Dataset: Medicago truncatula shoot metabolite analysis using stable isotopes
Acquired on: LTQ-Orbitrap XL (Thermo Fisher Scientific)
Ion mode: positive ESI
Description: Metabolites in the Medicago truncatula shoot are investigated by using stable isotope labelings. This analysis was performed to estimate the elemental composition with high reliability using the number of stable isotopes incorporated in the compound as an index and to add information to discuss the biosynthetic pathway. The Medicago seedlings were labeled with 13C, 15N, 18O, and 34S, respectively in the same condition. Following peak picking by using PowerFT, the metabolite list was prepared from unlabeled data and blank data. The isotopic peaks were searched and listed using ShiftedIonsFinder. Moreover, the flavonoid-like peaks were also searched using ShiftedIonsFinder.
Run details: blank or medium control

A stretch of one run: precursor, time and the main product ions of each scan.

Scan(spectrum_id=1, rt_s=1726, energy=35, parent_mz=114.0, mz_array=[93.4, 102.3, 72.7, 96.1, 97.3, 87.2, 86.0, 113.9, 110.9, 69.0, 57.1], intensity_array=[100, 69, 16, 15, 6, 5, 5, 5, 4, 4, 4])

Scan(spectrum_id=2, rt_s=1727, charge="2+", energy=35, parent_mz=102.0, mz_array=[81.5, 90.4], intensity_array=[100, 54])

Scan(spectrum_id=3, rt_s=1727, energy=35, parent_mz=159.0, mz_array=[96.9, 115.0, 118.0, 128.9, 91.0, 138.2, 113.0, 117.0, 131.1], intensity_array=[100, 18, 11, 10, 10, 7, 6, 6, 5])

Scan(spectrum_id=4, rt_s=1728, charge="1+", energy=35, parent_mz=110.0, mz_array=[89.6, 98.5], intensity_array=[100, 41])

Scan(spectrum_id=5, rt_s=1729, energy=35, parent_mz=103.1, mz_array=[81.5, 90.3, 91.0], intensity_array=[100, 53, 5])

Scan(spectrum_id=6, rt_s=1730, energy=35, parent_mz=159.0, mz_array=[97.0, 115.0, 118.0, 128.9, 91.0, 117.0, 113.0, 147.5, 138.0, 131.1], intensity_array=[100, 21, 12, 10, 10, 8, 5, 5, 5, 5])

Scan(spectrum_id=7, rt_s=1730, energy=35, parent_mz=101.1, mz_array=[60.0, 59.0], intensity_array=[100, 47])

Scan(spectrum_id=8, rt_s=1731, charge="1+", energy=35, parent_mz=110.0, mz_array=[89.6, 98.4], intensity_array=[100, 58])

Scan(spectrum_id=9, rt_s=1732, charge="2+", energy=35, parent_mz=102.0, mz_array=[81.5, 90.4], intensity_array=[100, 55])

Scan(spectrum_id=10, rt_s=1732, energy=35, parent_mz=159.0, mz_array=[97.0, 114.9, 117.9, 129.0, 91.0, 112.9, 138.2, 116.9, 147.3, 131.0], intensity_array=[100, 20, 11, 10, 9, 7, 6, 6, 5, 4])

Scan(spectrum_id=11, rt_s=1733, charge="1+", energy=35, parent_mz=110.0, mz_array=[89.5, 98.4], intensity_array=[100, 39])

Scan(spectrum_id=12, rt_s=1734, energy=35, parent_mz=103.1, mz_array=[81.6, 90.4], intensity_array=[100, 36])

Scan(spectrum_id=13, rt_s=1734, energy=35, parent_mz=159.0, mz_array=[96.9, 114.9, 117.9, 129.0, 91.0, 138.3, 116.9, 130.9, 112.9, 147.1], intensity_array=[100, 20, 13, 10, 8, 8, 8, 7, 6, 6])

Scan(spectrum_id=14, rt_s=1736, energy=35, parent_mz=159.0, mz_array=[116.9, 96.9, 107.0, 114.9, 138.3, 118.0, 146.4, 91.0, 137.3, 141.1, 129.0, 115.9], intensity_array=[100, 50, 46, 10, 8, 7, 6, 6, 6, 5, 5, 4])

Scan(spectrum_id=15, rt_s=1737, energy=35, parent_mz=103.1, mz_array=[60.0, 81.8, 90.8], intensity_array=[100, 93, 52])

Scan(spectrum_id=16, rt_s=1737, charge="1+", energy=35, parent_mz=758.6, mz_array=[712.2, 281.3, 740.7, 722.5, 739.4, 428.6, 503.2, 624.4, 677.3, 296.0, 735.3, 579.2, 628.4, 573.8], intensity_array=[100, 92, 64, 54, 51, 50, 43, 40, 38, 37, 37, 36, 34, 29])

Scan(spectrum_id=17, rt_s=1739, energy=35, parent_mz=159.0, mz_array=[116.8, 97.0, 106.9, 115.0, 117.9, 138.3, 141.1, 90.9, 146.3, 129.0, 137.4], intensity_array=[100, 48, 45, 11, 7, 6, 6, 5, 5, 5, 4])

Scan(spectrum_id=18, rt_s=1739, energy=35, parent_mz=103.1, mz_array=[81.8, 59.9, 90.7], intensity_array=[100, 71, 54])

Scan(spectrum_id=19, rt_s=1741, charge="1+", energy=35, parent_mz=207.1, mz_array=[165.1, 166.2, 151.1, 167.1, 185.2, 133.2, 145.1, 189.1, 89.1, 186.3, 148.1, 194.1, 198.3, 149.1], intensity_array=[100, 46, 26, 19, 18, 16, 10, 8, 7, 6, 6, 5, 5, 5])

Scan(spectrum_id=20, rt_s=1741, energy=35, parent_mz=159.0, mz_array=[96.9, 115.0, 117.9, 90.9, 129.0, 117.0, 113.0, 147.0, 131.1], intensity_array=[100, 22, 12, 10, 9, 6, 5, 5, 4])

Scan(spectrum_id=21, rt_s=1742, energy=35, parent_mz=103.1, mz_array=[81.8, 59.9, 90.7], intensity_array=[100, 100, 49])

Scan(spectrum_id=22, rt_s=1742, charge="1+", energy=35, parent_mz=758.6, mz_array=[502.7, 280.9, 711.9, 559.4, 712.7, 739.8, 672.9, 740.8, 722.5, 575.7, 698.6, 695.2, 264.1, 646.7], intensity_array=[100, 89, 63, 62, 55, 49, 33, 30, 27, 26, 25, 25, 20, 19])

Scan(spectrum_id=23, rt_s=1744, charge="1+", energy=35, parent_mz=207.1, mz_array=[165.1, 166.1, 151.1, 167.1, 185.2, 133.2, 145.2, 89.0, 189.1, 186.3, 148.1, 149.1], intensity_array=[100, 44, 24, 18, 15, 12, 7, 7, 6, 5, 5, 4])

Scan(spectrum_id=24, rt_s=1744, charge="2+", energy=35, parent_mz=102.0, mz_array=[81.8, 59.9, 90.7, 111.0, 102.3], intensity_array=[100, 94, 70, 5, 4])

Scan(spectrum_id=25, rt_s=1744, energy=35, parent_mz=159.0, mz_array=[96.9, 115.0, 118.0, 129.0, 90.9, 117.1, 131.0, 113.0, 138.2], intensity_array=[100, 21, 11, 10, 8, 6, 6, 5, 5])

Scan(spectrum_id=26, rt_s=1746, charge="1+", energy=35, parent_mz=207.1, mz_array=[165.1, 166.1, 151.1, 167.1, 133.1, 185.1, 145.1, 189.1, 89.0, 148.1, 186.0], intensity_array=[100, 47, 22, 13, 12, 11, 8, 6, 6, 5, 5])

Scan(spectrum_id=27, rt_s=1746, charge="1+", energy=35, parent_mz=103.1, mz_array=[81.8, 60.0, 90.7], intensity_array=[100, 70, 59])

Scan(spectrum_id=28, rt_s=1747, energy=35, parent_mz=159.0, mz_array=[96.9, 115.0, 117.9, 91.0, 129.0, 138.1, 117.0, 131.0, 112.9], intensity_array=[100, 24, 10, 10, 8, 8, 8, 7, 6])

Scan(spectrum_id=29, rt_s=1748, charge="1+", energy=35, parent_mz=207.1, mz_array=[165.1, 166.1, 151.1, 167.0, 133.1, 185.1, 145.1, 89.1, 148.1, 189.1, 185.9, 198.2], intensity_array=[100, 50, 23, 15, 13, 13, 9, 6, 6, 6, 5, 5])

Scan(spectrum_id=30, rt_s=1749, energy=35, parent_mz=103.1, mz_array=[59.9, 81.8, 90.8], intensity_array=[100, 93, 54])

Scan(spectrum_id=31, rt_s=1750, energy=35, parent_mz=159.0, mz_array=[96.9, 115.0, 128.9, 118.0, 117.0, 91.0, 147.2, 112.9, 114.3, 138.0, 107.0], intensity_array=[100, 18, 10, 10, 10, 9, 8, 6, 5, 4, 4])

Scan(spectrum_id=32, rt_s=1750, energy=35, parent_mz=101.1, mz_array=[60.0, 58.9, 57.0], intensity_array=[100, 50, 5])

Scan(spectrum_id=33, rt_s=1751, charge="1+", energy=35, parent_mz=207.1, mz_array=[165.2, 166.2, 151.1, 167.0, 133.1, 185.0, 145.1, 189.1, 89.1, 185.9, 148.1, 193.8, 197.4, 198.3], intensity_array=[100, 51, 25, 18, 15, 14, 9, 7, 6, 6, 6, 5, 5, 4])

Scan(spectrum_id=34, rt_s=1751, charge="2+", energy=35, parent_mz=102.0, mz_array=[81.8, 60.0, 90.7, 102.3], intensity_array=[100, 82, 60, 5])

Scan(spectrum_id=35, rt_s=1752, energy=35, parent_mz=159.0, mz_array=[97.0, 114.9, 118.0, 90.9, 117.0, 129.0, 147.1, 138.2, 131.1, 112.9], intensity_array=[100, 18, 13, 10, 9, 9, 7, 6, 6, 4])

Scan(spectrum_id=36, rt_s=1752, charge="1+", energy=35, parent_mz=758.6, mz_array=[281.3, 428.4, 502.9, 695.1, 718.6, 712.3, 673.9, 273.7, 415.2, 562.3, 573.8, 518.9, 341.1, 575.8], intensity_array=[100, 47, 37, 26, 25, 21, 20, 20, 19, 18, 17, 17, 17, 16])

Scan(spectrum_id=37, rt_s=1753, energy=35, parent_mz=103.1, mz_array=[81.5, 90.3], intensity_array=[100, 54])

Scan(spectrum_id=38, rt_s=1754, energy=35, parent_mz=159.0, mz_array=[96.9, 114.8, 118.0, 91.0, 128.9, 138.3, 116.9, 112.9, 147.3, 131.1, 107.0], intensity_array=[100, 22, 13, 11, 11, 9, 9, 6, 6, 5, 5])

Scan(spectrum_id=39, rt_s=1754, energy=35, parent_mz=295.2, mz_array=[237.2, 277.2, 181.2, 123.0, 137.1, 195.1, 235.3, 266.4, 249.2, 278.3, 253.2, 254.1, 281.3, 267.4], intensity_array=[100, 77, 58, 50, 33, 24, 20, 15, 15, 11, 11, 10, 10, 10])

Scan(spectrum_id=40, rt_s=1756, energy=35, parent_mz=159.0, mz_array=[97.0, 115.0, 90.9, 118.0, 128.9, 131.1, 112.9, 138.2, 117.0, 107.0], intensity_array=[100, 21, 14, 13, 12, 7, 7, 7, 7, 4])

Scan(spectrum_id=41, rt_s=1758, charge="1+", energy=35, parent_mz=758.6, mz_array=[739.1, 503.0, 674.3, 740.1, 712.9, 281.1, 666.0, 711.6, 741.8, 672.5, 715.4, 730.9, 688.6, 673.4], intensity_array=[100, 55, 52, 48, 47, 45, 45, 45, 39, 33, 32, 30, 29, 26])

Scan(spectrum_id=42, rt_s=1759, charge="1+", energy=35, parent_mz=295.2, mz_array=[277.2, 237.1, 181.1, 123.0, 137.1, 195.2, 235.2, 249.2, 252.9, 267.2, 221.1, 215.0, 280.0, 281.1], intensity_array=[100, 92, 70, 65, 35, 30, 21, 20, 19, 17, 15, 13, 12, 11])

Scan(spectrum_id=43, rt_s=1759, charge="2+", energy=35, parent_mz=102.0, mz_array=[60.0, 81.8, 90.7], intensity_array=[100, 90, 47])

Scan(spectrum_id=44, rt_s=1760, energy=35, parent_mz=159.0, mz_array=[96.9, 115.0, 117.9, 128.9, 91.0, 117.0, 138.2, 131.0, 113.0, 107.0], intensity_array=[100, 23, 11, 11, 11, 7, 6, 5, 5, 4])

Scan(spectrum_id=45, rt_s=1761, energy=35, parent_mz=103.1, mz_array=[81.5, 90.4], intensity_array=[100, 56])

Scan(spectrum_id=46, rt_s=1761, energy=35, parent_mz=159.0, mz_array=[96.9, 115.0, 118.0, 129.0, 90.9, 138.2, 117.0, 112.9, 130.9, 107.1], intensity_array=[100, 18, 12, 10, 10, 7, 7, 7, 5, 5])

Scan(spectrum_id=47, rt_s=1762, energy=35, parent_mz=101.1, mz_array=[59.9, 58.9, 56.9], intensity_array=[100, 54, 4])

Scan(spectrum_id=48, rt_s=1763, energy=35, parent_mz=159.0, mz_array=[96.9, 115.0, 118.0, 129.0, 91.0, 117.0, 112.9, 131.1, 114.3, 138.0], intensity_array=[100, 18, 12, 11, 10, 7, 6, 5, 4, 4])

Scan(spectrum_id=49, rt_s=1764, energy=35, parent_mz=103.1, mz_array=[81.8, 60.0, 90.7], intensity_array=[100, 97, 60])

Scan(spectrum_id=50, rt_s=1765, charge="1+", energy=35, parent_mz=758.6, mz_array=[739.9, 739.1, 281.2, 741.4, 429.0, 710.9, 641.3, 713.3, 645.4, 689.7, 439.8, 686.9, 503.0, 658.6], intensity_array=[100, 95, 66, 66, 57, 49, 48, 45, 45, 45, 41, 37, 35, 32])

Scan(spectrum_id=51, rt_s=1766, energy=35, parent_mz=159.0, mz_array=[96.9, 115.0, 129.0, 118.0, 90.9, 117.0, 113.0, 138.2, 131.1], intensity_array=[100, 18, 12, 11, 11, 7, 6, 6, 5])

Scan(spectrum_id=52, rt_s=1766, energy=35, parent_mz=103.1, mz_array=[59.9, 81.8, 90.7], intensity_array=[100, 77, 40])

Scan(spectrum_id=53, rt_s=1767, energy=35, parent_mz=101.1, mz_array=[59.9, 59.0], intensity_array=[100, 52])

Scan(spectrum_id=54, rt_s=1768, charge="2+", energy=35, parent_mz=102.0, mz_array=[81.8, 59.9, 90.7], intensity_array=[100, 81, 57])

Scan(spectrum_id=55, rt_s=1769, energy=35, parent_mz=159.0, mz_array=[96.9, 114.9, 118.0, 91.0, 138.3, 129.0, 117.0, 113.0, 114.3, 107.0], intensity_array=[100, 18, 12, 9, 9, 8, 6, 6, 5, 5])

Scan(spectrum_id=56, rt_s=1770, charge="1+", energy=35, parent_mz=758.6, mz_array=[739.3, 429.2, 713.4, 660.1, 712.0, 282.2, 645.5, 281.2, 670.9, 741.3, 673.9, 740.6, 575.8, 711.3], intensity_array=[100, 68, 60, 48, 43, 41, 40, 37, 36, 36, 35, 30, 29, 25])

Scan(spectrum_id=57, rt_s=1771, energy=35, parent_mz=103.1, mz_array=[60.0, 81.9, 90.8], intensity_array=[100, 68, 51])

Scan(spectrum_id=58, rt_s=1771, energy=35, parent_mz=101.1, mz_array=[59.9, 58.9], intensity_array=[100, 40])

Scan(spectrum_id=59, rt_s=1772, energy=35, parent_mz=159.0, mz_array=[96.9, 115.0, 118.0, 129.0, 90.9, 117.1, 113.0, 131.0, 138.1], intensity_array=[100, 20, 11, 10, 10, 7, 7, 6, 5])

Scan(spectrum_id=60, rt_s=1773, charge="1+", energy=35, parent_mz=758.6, mz_array=[711.9, 695.3, 741.3, 281.3, 713.1, 739.2, 429.3, 740.1, 282.1, 693.2, 647.5, 671.5, 309.2, 631.6], intensity_array=[100, 57, 56, 53, 50, 49, 47, 39, 37, 35, 34, 31, 30, 30])

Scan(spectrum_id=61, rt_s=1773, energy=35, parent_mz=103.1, mz_array=[59.9, 81.8, 90.7], intensity_array=[100, 91, 56])

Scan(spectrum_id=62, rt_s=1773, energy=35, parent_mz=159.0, mz_array=[96.9, 114.9, 118.1, 91.0, 129.0, 116.9, 138.2, 113.0, 131.0], intensity_array=[100, 20, 14, 10, 9, 9, 8, 6, 5])

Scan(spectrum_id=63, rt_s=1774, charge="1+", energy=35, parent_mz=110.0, mz_array=[89.6, 98.5], intensity_array=[100, 42])

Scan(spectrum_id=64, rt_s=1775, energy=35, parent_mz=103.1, mz_array=[81.5, 90.3, 91.0], intensity_array=[100, 51, 4])

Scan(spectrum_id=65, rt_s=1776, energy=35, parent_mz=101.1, mz_array=[59.9, 59.0], intensity_array=[100, 52])

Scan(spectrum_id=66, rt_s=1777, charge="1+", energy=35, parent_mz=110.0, mz_array=[89.5, 98.3], intensity_array=[100, 53])

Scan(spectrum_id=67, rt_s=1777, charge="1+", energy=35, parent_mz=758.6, mz_array=[739.2, 645.6, 281.1, 710.9, 740.2, 431.6, 741.2, 673.9, 502.4, 570.9, 671.6, 705.4, 695.0, 659.9], intensity_array=[100, 96, 91, 81, 72, 67, 66, 53, 47, 41, 40, 40, 39, 37])

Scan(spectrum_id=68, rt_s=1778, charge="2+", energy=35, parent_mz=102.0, mz_array=[59.9, 81.8, 90.7, 82.6], intensity_array=[100, 87, 56, 4])

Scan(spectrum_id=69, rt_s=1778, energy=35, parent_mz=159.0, mz_array=[96.9, 114.9, 117.9, 90.9, 128.9, 138.2, 116.9, 131.1, 113.0, 147.1], intensity_array=[100, 20, 11, 9, 8, 8, 6, 6, 5, 4])

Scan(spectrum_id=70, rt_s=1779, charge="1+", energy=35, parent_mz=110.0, mz_array=[89.6, 98.3], intensity_array=[100, 34])

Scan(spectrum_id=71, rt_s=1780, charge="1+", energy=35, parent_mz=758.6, mz_array=[281.1, 635.6, 740.5, 587.3, 745.0, 439.3, 741.4, 265.2, 713.4, 341.3, 655.0, 661.4, 696.3, 739.1], intensity_array=[100, 62, 53, 47, 47, 44, 43, 35, 33, 31, 31, 31, 30, 29])

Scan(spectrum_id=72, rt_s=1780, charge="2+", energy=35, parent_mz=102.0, mz_array=[81.8, 60.0, 90.7], intensity_array=[100, 97, 64])

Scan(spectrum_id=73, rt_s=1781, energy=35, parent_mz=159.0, mz_array=[97.0, 115.0, 117.9, 91.0, 129.0, 117.1, 138.1, 112.9, 131.1, 100.9], intensity_array=[100, 21, 11, 10, 9, 8, 7, 6, 6, 4])

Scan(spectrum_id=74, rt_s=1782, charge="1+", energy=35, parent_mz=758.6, mz_array=[502.6, 739.6, 740.5, 281.2, 445.2, 741.3, 659.5, 711.8, 603.4, 683.2, 492.3, 711.0, 335.4, 613.4], intensity_array=[100, 80, 75, 67, 64, 64, 51, 43, 43, 42, 37, 35, 33, 32])

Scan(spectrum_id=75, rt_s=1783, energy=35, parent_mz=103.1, mz_array=[81.8, 59.9, 90.7], intensity_array=[100, 98, 58])

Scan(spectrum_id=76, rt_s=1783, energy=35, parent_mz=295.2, mz_array=[277.2, 237.1, 235.2, 181.1, 123.0, 249.2, 137.1, 195.1, 253.1, 278.1, 254.2, 281.2, 259.2, 223.2], intensity_array=[100, 71, 45, 33, 33, 24, 23, 20, 16, 16, 16, 13, 11, 10])

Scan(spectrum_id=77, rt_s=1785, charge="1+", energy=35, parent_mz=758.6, mz_array=[645.8, 281.2, 626.6, 740.6, 739.6, 711.1, 659.2, 496.9, 721.2, 741.6, 705.5, 722.7, 620.9, 713.9], intensity_array=[100, 70, 64, 58, 57, 50, 47, 36, 35, 34, 32, 32, 31, 30])

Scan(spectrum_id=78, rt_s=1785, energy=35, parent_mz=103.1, mz_array=[81.8, 60.0, 90.7], intensity_array=[100, 93, 63])

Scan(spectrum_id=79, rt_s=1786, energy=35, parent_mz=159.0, mz_array=[96.9, 115.0, 118.0, 129.0, 90.9, 117.2, 112.9, 137.9, 131.0], intensity_array=[100, 18, 11, 8, 8, 7, 6, 5, 5])

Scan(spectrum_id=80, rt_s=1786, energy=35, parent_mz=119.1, mz_array=[98.5, 110.0, 69.0, 107.4, 118.9, 90.9, 59.9, 108.0, 83.9, 112.1, 77.1, 116.6], intensity_array=[100, 88, 45, 44, 41, 19, 19, 7, 5, 4, 4, 4])

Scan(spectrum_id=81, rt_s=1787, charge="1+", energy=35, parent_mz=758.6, mz_array=[711.9, 281.1, 503.2, 739.3, 394.5, 573.4, 659.4, 712.6, 741.0, 398.8, 672.9, 571.4, 710.8, 636.4], intensity_array=[100, 73, 58, 50, 45, 40, 39, 38, 38, 38, 36, 34, 30, 29])

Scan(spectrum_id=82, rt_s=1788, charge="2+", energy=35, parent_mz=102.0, mz_array=[81.8, 60.0, 90.7], intensity_array=[100, 82, 59])

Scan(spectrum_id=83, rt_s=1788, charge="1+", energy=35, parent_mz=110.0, mz_array=[89.5, 98.3], intensity_array=[100, 43])

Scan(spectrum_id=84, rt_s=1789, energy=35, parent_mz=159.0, mz_array=[97.0, 115.0, 118.0, 91.0, 128.9, 131.0, 112.8, 117.1], intensity_array=[100, 19, 14, 10, 9, 6, 6, 5])

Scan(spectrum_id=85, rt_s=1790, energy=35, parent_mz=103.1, mz_array=[59.9, 81.8, 90.7, 82.5], intensity_array=[100, 96, 69, 5])

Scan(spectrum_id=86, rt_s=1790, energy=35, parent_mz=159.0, mz_array=[96.9, 114.9, 118.0, 91.0, 117.0, 129.0, 112.9, 147.3, 131.0, 137.9], intensity_array=[100, 17, 11, 8, 8, 7, 6, 6, 6, 5])

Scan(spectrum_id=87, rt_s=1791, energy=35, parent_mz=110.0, mz_array=[89.6, 98.4], intensity_array=[100, 55])

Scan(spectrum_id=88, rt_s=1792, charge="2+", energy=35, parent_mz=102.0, mz_array=[81.8, 59.9, 90.7, 111.1], intensity_array=[100, 83, 53, 5])

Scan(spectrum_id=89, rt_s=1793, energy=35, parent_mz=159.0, mz_array=[96.9, 114.9, 118.0, 91.0, 129.0, 116.9, 112.9, 131.1, 114.0, 137.9, 146.9], intensity_array=[100, 20, 12, 10, 8, 8, 7, 5, 4, 4, 4])

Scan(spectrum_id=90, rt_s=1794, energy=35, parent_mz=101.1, mz_array=[59.9, 58.9], intensity_array=[100, 53])

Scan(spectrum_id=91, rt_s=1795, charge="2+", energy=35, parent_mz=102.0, mz_array=[59.9, 81.8, 90.8], intensity_array=[100, 78, 54])
